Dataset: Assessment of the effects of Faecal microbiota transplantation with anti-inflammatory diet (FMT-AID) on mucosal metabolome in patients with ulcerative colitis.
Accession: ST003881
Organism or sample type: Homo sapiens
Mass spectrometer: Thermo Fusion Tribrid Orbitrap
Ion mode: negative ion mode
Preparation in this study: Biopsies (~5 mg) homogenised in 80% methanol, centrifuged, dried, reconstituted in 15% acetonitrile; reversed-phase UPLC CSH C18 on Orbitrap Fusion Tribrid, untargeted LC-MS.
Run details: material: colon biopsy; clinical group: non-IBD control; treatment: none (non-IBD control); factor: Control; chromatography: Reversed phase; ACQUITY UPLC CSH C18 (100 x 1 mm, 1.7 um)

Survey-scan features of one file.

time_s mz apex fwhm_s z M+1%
645 355.1594 1.1e6 9 1 15
645 568.2673 6.1e5 9 1 25
645 134.8947 4.8e5 10 - -
645 405.1751 4.5e5 9 1 21
647 116.9284 2.4e6 9 - -
647 100.9337 1.9e6 10 - -
647 255.2336 1.6e6 9 1 16
647 526.3164 8.3e5 7 1 23
649 329.2495 1.7e6 9 1 25
649 297.2443 1.0e6 10 1 17
649 323.2601 5.2e5 7 1 21
649 747.4018 3.7e5 7 1 38
650 529.2823 2.4e6 7 1 34
650 711.4249 1.4e6 7 1 44
650 435.2515 1.2e6 7 1 23
650 632.3201 3.3e5 9 1 26
650 420.2518 3.0e5 9 1 18
652 564.3324 9.5e6 7 1 31
652 554.3038 3.0e5 7 1 28
654 526.2956 2.7e6 7 1 29
654 299.2599 1.3e6 14 1 20
657 466.3315 4.2e6 10 1 25
657 502.2953 3.1e6 9 1 28
657 130.9443 2.3e6 7 - -
657 552.3322 4.1e5 7 1 23
657 520.2673 3.0e5 7 1 23
659 490.3317 1.5e6 9 1 28
659 464.2801 5.8e5 9 1 22
661 100.9336 2.0e6 17 - -
663 530.3041 8.8e5 10 1 25
663 608.3199 6.8e5 14 1 25
663 495.3106 6.3e5 9 1 25
664 540.3328 3.8e7 9 1 27
664 480.3105 5.6e5 9 1 22
664 422.2691 4.4e5 7 - -
666 452.2801 2.8e7 9 1 24
669 281.2494 1.1e7 7 1 20
669 115.9209 7.1e6 9 - -
669 130.9443 3.4e6 9 - -
669 460.2847 2.2e6 9 1 25
669 381.1751 1.8e6 7 1 20
669 359.0353 6.7e5 54 1 13
669 520.2675 6.3e5 7 1 20
669 312.9932 5.6e5 56 1 13
669 327.2550 4.9e5 9 1 16
669 349.2371 3.2e5 7 1 19
671 116.9284 2.5e6 7 - -
671 100.9337 2.0e6 11 - -
671 731.4066 7.9e5 7 1 37
673 695.4300 1.3e7 7 1 44
673 528.3112 2.7e6 7 1 30
673 423.2766 4.5e5 7 1 21
673 634.3355 3.7e5 11 1 30
675 566.3479 1.4e7 9 1 31
675 693.4144 1.6e6 7 1 41
675 556.3192 3.2e5 9 - -
675 485.0692 3.1e5 7 1 15
677 478.2957 4.2e7 9 1 25
678 578.2201 5.4e5 10 1 26
680 546.2824 1.0e6 9 1 23
682 115.9207 5.7e6 10 - -
682 331.2648 3.0e6 9 1 24
682 116.9282 2.6e6 12 - -
682 100.9335 2.1e6 10 - -
684 524.3365 2.8e6 7 1 27
685 436.2845 4.7e7 9 1 23
685 554.3471 1.9e6 9 1 27
685 536.2093 8.5e5 9 1 25
685 134.8945 5.7e5 16 - -
687 504.2717 1.4e6 11 1 22
687 401.1431 8.8e5 7 1 20
687 400.3438 7.9e5 11 1 27
687 419.3022 5.7e5 9 1 22
689 301.2176 1.5e7 7 1 22
689 115.9207 6.6e6 7 1 12
689 466.2944 4.4e6 7 1 24
689 130.9440 3.5e6 30 1 1
689 100.9335 2.6e6 14 - -
689 592.3628 1.5e6 9 1 29
689 369.2052 5.3e5 7 1 18
689 131.9441 3.9e5 51 1 6
691 504.3101 1.3e6 9 1 26
691 327.2544 8.9e5 11 1 19
691 271.2282 6.6e5 12 1 15
692 115.9207 6.2e6 7 1 13
692 526.3520 2.6e6 7 1 28
692 277.2175 1.1e6 9 1 18
694 438.2990 5.4e6 7 1 23
694 508.3414 9.0e5 10 1 24
694 550.3521 3.8e5 9 1 26
698 462.3000 2.4e7 10 1 25
698 568.3628 2.4e6 9 1 29
698 530.2871 1.2e6 10 1 25
699 116.9281 2.7e6 9 - -
699 116.9214 7.0e5 33 - -
699 562.2251 3.5e5 10 1 28
701 480.3101 7.1e6 9 1 26
703 116.9280 3.2e6 7 - -
703 548.2978 4.0e5 9 1 23
705 112.9855 1.5e6 28 - -
705 253.2175 3.8e5 10 1 14
708 100.9335 2.8e6 38 - -
708 552.3678 1.3e6 10 1 29
708 450.2996 8.4e5 12 1 23
708 132.9232 8.2e5 63 - -
710 115.9207 7.6e6 31 - -
710 471.2426 6.2e5 35 1 23
710 113.9262 3.8e5 61 - -
710 401.2913 3.3e5 10 1 23
711 130.9440 2.7e6 7 - -
711 100.9335 2.6e6 7 - -
711 101.9336 3.2e5 58 - -
713 174.9559 1.9e6 71 1 3
713 464.3150 8.8e5 16 1 24
715 116.9279 4.0e6 9 1 12
715 230.9969 1.0e6 38 1 8
715 242.9436 3.5e5 65 1 5
725 116.9281 4.0e6 12 - -
725 112.9855 1.7e6 16 - -
725 134.8944 8.1e5 54 - -
725 144.9233 7.8e5 49 - -
731 116.9282 3.9e6 7 - -
734 115.9206 4.7e6 21 1 1
734 146.9657 9.2e5 40 - -
736 112.9855 1.9e6 14 - -
740 164.9271 3.1e5 94 - -
741 116.9282 3.5e6 9 - -
741 102.9567 3.1e5 105 - -
745 91.0035 1.4e6 10 - -
750 134.8652 7.2e5 42 - -
755 91.0035 1.5e6 21 - -
757 207.8367 8.7e5 16 - -
757 255.8224 8.3e5 26 - -
766 112.9855 1.4e6 31 - -
766 221.9468 9.6e5 69 - -
767 219.8455 4.2e5 76 - -
769 116.9283 2.6e6 14 - -
769 255.8224 9.5e5 12 - -
774 257.8194 9.2e5 61 - -
774 199.8049 4.9e5 24 - -
776 91.0035 1.6e6 29 - -
776 205.8398 1.4e6 28 1 2
776 195.8110 8.2e5 22 - -
776 215.8685 5.8e5 68 - -
778 209.8337 4.3e5 54 - -
779 217.8656 3.8e5 66 - -
779 259.8164 3.1e5 68 - -
781 116.9283 2.3e6 42 - -
781 197.8079 1.2e6 43 - -
781 255.8224 9.5e5 30 - -
781 265.8512 3.4e5 75 - -
785 160.8419 4.2e5 73 - -
786 162.8390 4.1e5 73 - -
816 91.0035 1.8e6 32 - -
819 91.0035 1.8e6 10 - -
825 91.0035 2.2e6 19 - -
825 112.9855 9.2e5 7 - -
825 89.0242 8.6e5 7 - -
833 116.9283 2.2e6 17 - -
